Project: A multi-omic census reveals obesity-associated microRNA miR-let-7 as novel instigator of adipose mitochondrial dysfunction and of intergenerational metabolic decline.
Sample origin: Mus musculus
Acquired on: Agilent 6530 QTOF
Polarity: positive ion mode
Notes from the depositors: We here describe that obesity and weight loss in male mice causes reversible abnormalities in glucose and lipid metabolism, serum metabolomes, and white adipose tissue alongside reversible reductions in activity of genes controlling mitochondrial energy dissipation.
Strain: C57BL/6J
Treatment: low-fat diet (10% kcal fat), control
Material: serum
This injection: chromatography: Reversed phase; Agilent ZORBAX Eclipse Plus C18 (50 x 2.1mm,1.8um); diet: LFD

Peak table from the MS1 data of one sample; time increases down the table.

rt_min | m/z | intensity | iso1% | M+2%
9.26 | 678.474 | 8.3e2 | - | -
9.26 | 158.152 | 7.5e2 | - | -
9.26 | 150.028 | 8.0e2 | - | -
9.27 | 121.139 | 1.2e3 | - | -
9.27 | 257.301 | 1.0e3 | - | -
9.27 | 104.957 | 7.7e2 | - | -
9.27 | 261.135 | 7.2e2 | - | -
9.27 | 195.122 | 8.1e2 | - | -
9.28 | 498.901 | 1.6e3 | - | -
9.28 | 663.443 | 1.4e3 | - | -
9.28 | 405.296 | 1.4e3 | - | -
9.28 | 178.121 | 1.2e3 | - | -
9.28 | 456.307 | 7.9e2 | - | -
9.28 | 435.337 | 7.3e2 | - | -
9.29 | 838.825 | 8.5e2 | - | -
9.29 | 766.528 | 7.6e2 | - | -
9.29 | 217.104 | 1.5e3 | - | -
9.29 | 273.165 | 7.9e2 | - | -
9.30 | 770.841 | 9.5e2 | - | -
9.30 | 685.433 | 8.3e2 | - | -
9.31 | 434.331 | 2.9e3 | - | -
9.31 | 899.438 | 1.2e3 | - | -
9.31 | 485.192 | 1.1e3 | - | -
9.31 | 294.179 | 7.8e2 | - | -
9.31 | 100.186 | 7.2e2 | - | -
9.31 | 838.837 | 7.9e2 | - | -
9.31 | 998.684 | 7.8e2 | - | -
9.32 | 340.355 | 1.8e3 | - | -
9.32 | 702.859 | 1.0e3 | - | -
9.32 | 147.080 | 9.1e2 | - | -
9.32 | 276.164 | 8.5e2 | - | -
9.32 | 722.495 | 8.5e2 | 46 | -
9.32 | 242.925 | 1.5e3 | - | -
9.32 | 485.184 | 1.1e3 | - | -
9.33 | 378.897 | 8.2e2 | - | -
9.33 | 149.124 | 7.8e2 | - | -
9.33 | 999.681 | 7.3e2 | - | -
9.33 | 455.307 | 1.9e3 | - | -
9.33 | 145.114 | 1.1e3 | - | -
9.33 | 294.940 | 1.0e3 | - | -
9.34 | 501.162 | 1.2e3 | - | -
9.34 | 229.267 | 8.7e2 | - | -
9.34 | 983.701 | 7.7e2 | - | -
9.34 | 158.964 | 1.6e3 | - | -
9.34 | 59.061 | 1.3e3 | - | -
9.34 | 64.081 | 1.1e3 | - | -
9.34 | 178.120 | 9.2e2 | - | -
9.34 | 106.952 | 7.2e2 | - | -
9.34 | 446.887 | 7.1e2 | - | -
9.35 | 182.190 | 9.1e2 | - | -
9.35 | 229.271 | 8.4e2 | - | -
9.36 | 501.167 | 1.2e3 | - | -
9.36 | 362.930 | 1.1e3 | - | -
9.36 | 261.129 | 9.6e2 | - | -
9.37 | 178.127 | 1.1e3 | - | -
9.37 | 426.315 | 8.4e2 | - | -
9.37 | 999.696 | 7.4e2 | - | -
9.37 | 100.183 | 7.4e2 | - | -
9.37 | 228.270 | 2.6e3 | - | -
9.37 | 430.916 | 1.6e3 | - | -
9.37 | 342.372 | 1.2e3 | - | -
9.37 | 276.169 | 7.9e2 | - | -
9.37 | 678.474 | 7.9e2 | - | -
9.38 | 121.140 | 1.3e3 | - | -
9.38 | 480.236 | 1.0e3 | - | -
9.38 | 121.171 | 7.6e2 | - | -
9.38 | 145.079 | 2.0e3 | - | -
9.38 | 184.988 | 1.1e3 | - | -
9.39 | 434.335 | 3.0e3 | - | -
9.39 | 293.175 | 2.8e3 | - | -
9.39 | 417.298 | 1.8e3 | 27 | -
9.39 | 485.195 | 1.0e3 | - | -
9.39 | 407.206 | 7.7e2 | - | -
9.39 | 441.521 | 7.0e2 | - | -
9.39 | 362.925 | 1.3e3 | - | -
9.39 | 242.927 | 1.3e3 | - | -
9.39 | 104.106 | 1.2e3 | - | -
9.39 | 257.305 | 8.3e2 | - | -
9.40 | 447.343 | 1.5e3 | - | -
9.40 | 368.423 | 7.1e2 | - | -
9.40 | 327.383 | 2.0e3 | - | -
9.40 | 860.615 | 1.7e3 | - | -
9.40 | 943.985 | 1.5e3 | - | -
9.40 | 422.329 | 1.2e3 | - | -
9.40 | 352.339 | 1.1e3 | - | -
9.40 | 997.696 | 8.8e2 | 79 | -
9.41 | 340.360 | 8.8e2 | - | -
9.41 | 135.003 | 7.8e2 | - | -
9.42 | 1013.668 | 1.1e3 | - | -
9.42 | 100.188 | 8.1e2 | - | -
9.42 | 103.132 | 7.9e2 | - | -
9.42 | 227.126 | 2.0e3 | - | -
9.42 | 147.983 | 1.3e3 | - | -
9.42 | 406.205 | 1.1e3 | - | -
9.43 | 147.079 | 9.9e2 | - | -
9.43 | 273.167 | 7.8e2 | - | -
9.44 | 458.277 | 2.5e3 | - | -
9.44 | 217.106 | 1.8e3 | - | -
9.44 | 722.503 | 8.5e2 | 51 | -
9.45 | 501.165 | 1.3e3 | - | -
